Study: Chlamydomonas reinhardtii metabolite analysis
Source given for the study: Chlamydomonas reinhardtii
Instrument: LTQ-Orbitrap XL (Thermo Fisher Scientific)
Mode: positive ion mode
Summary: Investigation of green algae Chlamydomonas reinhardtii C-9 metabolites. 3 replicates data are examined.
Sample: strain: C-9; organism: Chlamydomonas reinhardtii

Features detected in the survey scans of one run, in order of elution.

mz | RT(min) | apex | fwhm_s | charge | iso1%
940.981 | 34.89 | 5.5e4 | 22 | - | -
172.977 | 34.89 | 5.2e4 | 38 | - | -
1045.200 | 34.89 | 5.2e4 | 22 | 3 | 285
1343.397 | 34.89 | 5.0e4 | 18 | - | -
710.337 | 34.89 | 4.6e4 | 32 | - | -
1045.979 | 34.89 | 4.5e4 | 35 | - | -
1881.154 | 34.89 | 3.7e4 | 18 | - | -
1175.975 | 34.94 | 2.1e5 | 18 | - | -
1343.684 | 34.94 | 1.9e5 | 15 | 1 | 52
1568.132 | 34.94 | 1.9e5 | 15 | - | -
1567.296 | 34.94 | 1.1e5 | 12 | 3 | 159
393.714 | 34.94 | 1.1e5 | 9 | - | -
1045.422 | 34.94 | 1.0e5 | 22 | - | -
1567.463 | 34.94 | 9.6e4 | 28 | - | -
941.181 | 34.94 | 8.8e4 | 25 | - | -
1176.601 | 34.94 | 8.5e4 | 22 | - | -
1176.727 | 34.94 | 7.9e4 | 9 | - | -
150.014 | 34.94 | 6.5e4 | 32 | - | -
1178.973 | 34.94 | 5.8e4 | 12 | - | -
156.966 | 34.94 | 5.3e4 | 18 | - | -
1346.828 | 34.94 | 3.7e4 | 22 | - | -
459.617 | 34.94 | 3.2e4 | 35 | - | -
151.035 | 35.04 | 2.0e5 | 15 | - | -
810.451 | 35.04 | 1.7e5 | 44 | 2 | 83
810.370 | 35.04 | 1.6e5 | 23 | 2 | 87
615.404 | 35.04 | 1.4e5 | 54 | - | -
891.440 | 35.04 | 1.2e5 | 12 | - | -
235.175 | 35.04 | 8.9e4 | 42 | - | -
1087.546 | 35.04 | 8.5e4 | 28 | - | -
831.335 | 35.04 | 7.1e4 | 33 | - | -
1119.118 | 35.04 | 3.6e4 | 28 | - | -
940.875 | 35.04 | 3.5e4 | 31 | - | -
1447.782 | 35.08 | 2.0e5 | 11 | 1 | 32
984.970 | 35.08 | 1.9e5 | 37 | - | -
818.914 | 35.08 | 1.5e5 | 21 | - | -
587.303 | 35.08 | 1.5e5 | 138 | - | -
378.043 | 35.08 | 1.5e5 | 18 | - | -
411.954 | 35.08 | 1.1e5 | 24 | - | -
609.256 | 35.08 | 9.5e4 | 22 | - | -
816.408 | 35.08 | 9.2e4 | 58 | - | -
